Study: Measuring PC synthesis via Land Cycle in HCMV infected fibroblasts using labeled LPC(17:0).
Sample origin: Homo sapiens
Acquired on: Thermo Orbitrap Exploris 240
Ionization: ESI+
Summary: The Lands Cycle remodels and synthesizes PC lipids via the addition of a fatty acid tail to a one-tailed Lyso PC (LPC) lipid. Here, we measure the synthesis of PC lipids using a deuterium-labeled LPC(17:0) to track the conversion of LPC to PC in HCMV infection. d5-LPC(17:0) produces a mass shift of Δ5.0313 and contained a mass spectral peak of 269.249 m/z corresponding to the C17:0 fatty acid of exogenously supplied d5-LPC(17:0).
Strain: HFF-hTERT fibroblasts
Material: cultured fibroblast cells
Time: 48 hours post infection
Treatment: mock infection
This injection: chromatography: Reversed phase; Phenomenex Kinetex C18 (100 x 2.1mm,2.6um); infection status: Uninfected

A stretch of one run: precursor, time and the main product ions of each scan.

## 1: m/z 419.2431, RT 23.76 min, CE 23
<peaks>
MZ 50.9398 rel 100
MZ 53.0655 rel 96
MZ 56.0430 rel 76
MZ 61.9244 rel 69
MZ 93.0582 rel 77
MZ 159.9349 rel 76
MZ 214.0491 rel 76
MZ 240.7422 rel 90
MZ 254.0591 rel 78
MZ 382.0564 rel 93
</peaks>

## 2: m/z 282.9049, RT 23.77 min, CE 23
<peaks>
MZ 93.9008 rel 66
MZ 123.9062 rel 55
MZ 202.0894 rel 100
MZ 228.9648 rel 96
MZ 249.0857 rel 59
</peaks>

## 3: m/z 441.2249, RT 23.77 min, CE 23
<peaks>
MZ 115.1259 rel 4
MZ 162.1759 rel 4
MZ 420.1953 rel 5
MZ 441.2248 rel 100
</peaks>

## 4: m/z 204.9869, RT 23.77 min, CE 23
<peaks>
MZ 46.9359 rel 11
MZ 84.9597 rel 13
MZ 204.9868 rel 100
</peaks>

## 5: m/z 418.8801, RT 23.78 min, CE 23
<peaks>
MZ 50.0459 rel 58
MZ 84.0621 rel 52
MZ 105.1360 rel 48
MZ 202.0895 rel 100
MZ 226.8429 rel 53
MZ 228.9575 rel 56
MZ 228.9700 rel 100
MZ 242.8759 rel 54
</peaks>

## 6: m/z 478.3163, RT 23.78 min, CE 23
<peaks>
MZ 63.0119 rel 60
MZ 84.0562 rel 57
MZ 138.0791 rel 64
MZ 222.0424 rel 62
MZ 228.9617 rel 100
MZ 274.7397 rel 72
MZ 443.0738 rel 56
MZ 448.4100 rel 63
</peaks>

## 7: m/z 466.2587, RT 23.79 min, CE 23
<peaks>
MZ 188.1622 rel 44
MZ 228.9640 rel 100
MZ 293.7451 rel 45
MZ 296.8683 rel 43
</peaks>

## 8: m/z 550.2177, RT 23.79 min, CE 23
<peaks>
MZ 91.7565 rel 92
MZ 117.5095 rel 79
MZ 131.1526 rel 97
MZ 138.6268 rel 84
MZ 276.8528 rel 97
MZ 304.5378 rel 91
MZ 404.8607 rel 100
MZ 436.5750 rel 88
</peaks>

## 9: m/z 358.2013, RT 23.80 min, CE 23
<peaks>
MZ 125.0199 rel 49
MZ 127.8402 rel 52
MZ 202.0892 rel 100
MZ 203.0713 rel 56
MZ 227.9480 rel 54
MZ 228.9661 rel 96
MZ 260.7415 rel 66
MZ 309.1055 rel 51
MZ 349.8754 rel 55
MZ 358.1989 rel 63
</peaks>

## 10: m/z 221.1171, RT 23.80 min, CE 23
<peaks>
MZ 90.9767 rel 33
MZ 198.9157 rel 5
MZ 221.1171 rel 100
</peaks>

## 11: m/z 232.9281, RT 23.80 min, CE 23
<peaks>
MZ 87.0074 rel 53
MZ 129.1704 rel 51
MZ 214.9179 rel 57
MZ 228.9663 rel 100
MZ 232.9273 rel 54
</peaks>

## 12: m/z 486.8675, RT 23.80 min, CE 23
<peaks>
MZ 133.9798 rel 77
MZ 217.0967 rel 91
MZ 405.1692 rel 79
MZ 420.7013 rel 87
MZ 469.1797 rel 100
</peaks>

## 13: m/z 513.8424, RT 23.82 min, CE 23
<peaks>
MZ 68.9567 rel 84
MZ 71.0836 rel 75
MZ 90.1054 rel 78
MZ 113.9126 rel 78
MZ 187.9473 rel 94
MZ 191.7714 rel 84
MZ 196.0288 rel 100
MZ 199.2301 rel 86
MZ 211.8348 rel 84
MZ 308.3755 rel 79
</peaks>

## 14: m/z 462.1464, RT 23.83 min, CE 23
<peaks>
MZ 156.1206 rel 77
MZ 173.1030 rel 82
MZ 178.1027 rel 79
MZ 228.9617 rel 100
MZ 272.1085 rel 82
MZ 322.7492 rel 86
MZ 325.8932 rel 86
</peaks>

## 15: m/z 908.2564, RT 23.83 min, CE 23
<peaks>
MZ 222.0202 rel 81
MZ 267.8633 rel 85
MZ 376.1725 rel 76
MZ 847.7791 rel 100
</peaks>

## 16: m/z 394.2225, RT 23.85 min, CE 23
<peaks>
MZ 128.9741 rel 37
MZ 173.9986 rel 37
MZ 202.0893 rel 65
MZ 213.8411 rel 37
MZ 228.9666 rel 100
MZ 355.0736 rel 40
</peaks>

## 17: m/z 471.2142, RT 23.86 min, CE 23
<peaks>
MZ 162.8977 rel 17
MZ 202.0893 rel 36
MZ 447.3730 rel 17
MZ 448.4418 rel 16
MZ 471.2156 rel 100
</peaks>

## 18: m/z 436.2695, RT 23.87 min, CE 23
<peaks>
MZ 96.9811 rel 90
MZ 101.9666 rel 86
MZ 111.1263 rel 78
MZ 117.8512 rel 80
MZ 376.0239 rel 100
</peaks>

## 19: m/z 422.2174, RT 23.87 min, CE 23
<peaks>
MZ 54.0470 rel 51
MZ 80.0188 rel 54
MZ 90.0962 rel 45
MZ 92.0247 rel 48
MZ 105.0429 rel 52
MZ 105.1361 rel 55
MZ 202.0892 rel 100
MZ 228.9625 rel 82
</peaks>

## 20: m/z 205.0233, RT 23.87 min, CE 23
<peaks>
MZ 56.0361 rel 9
MZ 88.9780 rel 12
MZ 114.0626 rel 10
MZ 122.9780 rel 8
MZ 131.0727 rel 9
MZ 205.0228 rel 100
</peaks>

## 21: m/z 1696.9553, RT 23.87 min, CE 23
<peaks>
MZ 157.9694 rel 58
MZ 166.7834 rel 58
MZ 202.0891 rel 100
MZ 237.9172 rel 59
MZ 325.6010 rel 58
MZ 371.2081 rel 56
MZ 398.9641 rel 64
</peaks>

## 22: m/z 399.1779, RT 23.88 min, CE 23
<peaks>
MZ 197.1826 rel 2
MZ 228.9614 rel 3
MZ 279.7109 rel 2
MZ 399.1777 rel 100
</peaks>

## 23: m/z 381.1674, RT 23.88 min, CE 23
<peaks>
MZ 112.0520 rel 6
MZ 227.7504 rel 5
MZ 289.9864 rel 5
MZ 381.1670 rel 100
</peaks>

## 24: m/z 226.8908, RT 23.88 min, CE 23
<peaks>
MZ 58.2604 rel 86
MZ 68.6611 rel 94
MZ 70.1078 rel 83
MZ 81.2779 rel 93
MZ 126.3950 rel 100
MZ 172.9425 rel 88
</peaks>

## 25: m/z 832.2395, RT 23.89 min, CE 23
<peaks>
MZ 96.0985 rel 8
MZ 221.0845 rel 18
MZ 228.9702 rel 12
MZ 239.0956 rel 19
MZ 281.0516 rel 13
MZ 299.0619 rel 26
MZ 355.0701 rel 100
MZ 359.0284 rel 16
MZ 415.0367 rel 14
MZ 429.0909 rel 19
MZ 559.1270 rel 8
MZ 711.4152 rel 8
</peaks>

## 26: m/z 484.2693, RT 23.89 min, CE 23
<peaks>
MZ 57.0686 rel 30
MZ 67.8796 rel 36
MZ 73.0546 rel 28
MZ 108.0068 rel 30
MZ 134.9485 rel 30
MZ 228.9677 rel 37
MZ 314.8546 rel 34
MZ 484.2745 rel 100
</peaks>

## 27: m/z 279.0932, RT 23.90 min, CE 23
<peaks>
MZ 52.0462 rel 7
MZ 60.0892 rel 7
MZ 96.9995 rel 10
MZ 202.0893 rel 14
MZ 223.9254 rel 7
MZ 266.7126 rel 8
MZ 279.0930 rel 100
</peaks>

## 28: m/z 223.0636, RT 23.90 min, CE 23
<peaks>
MZ 49.9476 rel 19
MZ 50.9602 rel 20
MZ 51.0584 rel 20
MZ 64.0906 rel 21
MZ 74.9486 rel 20
MZ 94.9607 rel 22
MZ 223.0638 rel 100
</peaks>

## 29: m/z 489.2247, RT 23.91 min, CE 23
<peaks>
MZ 123.0978 rel 7
MZ 136.1270 rel 6
MZ 162.0527 rel 6
MZ 185.9574 rel 6
MZ 251.1481 rel 7
MZ 252.0555 rel 6
MZ 463.1487 rel 8
MZ 489.2256 rel 100
</peaks>

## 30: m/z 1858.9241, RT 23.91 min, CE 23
<peaks>
MZ 180.8997 rel 57
MZ 200.3608 rel 58
MZ 202.0892 rel 100
MZ 218.0392 rel 54
MZ 341.5854 rel 68
MZ 359.9879 rel 72
MZ 505.7094 rel 67
MZ 1262.6760 rel 69
MZ 1591.2849 rel 62
</peaks>

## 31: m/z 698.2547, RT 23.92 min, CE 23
<peaks>
MZ 74.9930 rel 20
MZ 99.0729 rel 17
MZ 114.8848 rel 15
MZ 121.8949 rel 16
MZ 133.1320 rel 17
MZ 143.8755 rel 14
MZ 198.8656 rel 16
MZ 221.0839 rel 19
MZ 228.9618 rel 100
MZ 295.1034 rel 18
MZ 369.1235 rel 17
MZ 410.0010 rel 18
MZ 415.0486 rel 16
MZ 496.8320 rel 14
MZ 531.7517 rel 15
MZ 606.0013 rel 17
</peaks>

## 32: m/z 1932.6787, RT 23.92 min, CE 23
<peaks>
MZ 151.8962 rel 64
MZ 162.7151 rel 62
MZ 171.6222 rel 72
MZ 228.9671 rel 88
MZ 440.7437 rel 67
MZ 555.1478 rel 72
MZ 576.0689 rel 66
MZ 625.0202 rel 70
MZ 893.6237 rel 70
MZ 942.6069 rel 65
MZ 1173.7206 rel 75
MZ 1465.0480 rel 88
MZ 1756.0375 rel 100
</peaks>

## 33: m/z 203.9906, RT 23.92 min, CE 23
<peaks>
MZ 61.9103 rel 16
MZ 62.8956 rel 15
MZ 90.0479 rel 15
MZ 121.9075 rel 17
MZ 202.0893 rel 31
MZ 203.9904 rel 100
</peaks>

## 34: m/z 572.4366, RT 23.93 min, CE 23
<peaks>
MZ 202.0892 rel 100
MZ 210.8818 rel 72
MZ 476.5776 rel 62
MZ 493.2522 rel 60
</peaks>

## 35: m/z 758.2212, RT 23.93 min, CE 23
<peaks>
MZ 83.9970 rel 5
MZ 130.0014 rel 5
MZ 149.0450 rel 12
MZ 167.0559 rel 15
MZ 221.0847 rel 19
MZ 225.0436 rel 8
MZ 239.0955 rel 22
MZ 281.0510 rel 42
MZ 295.1035 rel 9
MZ 299.0615 rel 100
MZ 299.0816 rel 7
MZ 335.6840 rel 5
MZ 341.0182 rel 11
MZ 355.0699 rel 47
MZ 359.0289 rel 38
MZ 415.0354 rel 42
MZ 429.0886 rel 65
MZ 431.2032 rel 5
MZ 503.1063 rel 44
MZ 553.7393 rel 5
</peaks>

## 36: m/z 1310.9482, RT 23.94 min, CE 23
<peaks>
MZ 152.8320 rel 59
MZ 176.2292 rel 62
MZ 202.0893 rel 100
MZ 228.9699 rel 71
MZ 239.2906 rel 60
MZ 244.2982 rel 67
MZ 284.0001 rel 64
MZ 632.7248 rel 64
MZ 876.1682 rel 67
MZ 911.4608 rel 65
MZ 990.7089 rel 78
</peaks>

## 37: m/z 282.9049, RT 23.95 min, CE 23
<peaks>
MZ 109.9038 rel 18
MZ 112.9696 rel 14
MZ 202.0778 rel 100
MZ 203.0831 rel 15
MZ 225.2559 rel 19
MZ 228.9617 rel 29
MZ 228.9741 rel 15
</peaks>

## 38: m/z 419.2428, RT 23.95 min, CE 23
<peaks>
MZ 74.0671 rel 18
MZ 202.0776 rel 100
MZ 228.9560 rel 33
MZ 228.9718 rel 97
MZ 247.1934 rel 22
MZ 398.3424 rel 18
</peaks>

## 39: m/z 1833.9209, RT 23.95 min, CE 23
<peaks>
MZ 153.2494 rel 14
MZ 156.8974 rel 14
MZ 172.2728 rel 15
MZ 179.6820 rel 13
MZ 184.0736 rel 18
MZ 189.6164 rel 15
MZ 202.0778 rel 100
MZ 228.9667 rel 16
MZ 237.1978 rel 17
MZ 263.3549 rel 15
MZ 412.6649 rel 18
MZ 417.9693 rel 17
MZ 962.3358 rel 16
</peaks>

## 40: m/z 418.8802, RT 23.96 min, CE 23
<peaks>
MZ 58.0101 rel 17
MZ 73.9363 rel 16
MZ 164.9053 rel 23
MZ 202.0779 rel 100
MZ 203.0829 rel 20
MZ 228.9658 rel 28
MZ 238.1508 rel 17
MZ 350.8943 rel 22
</peaks>
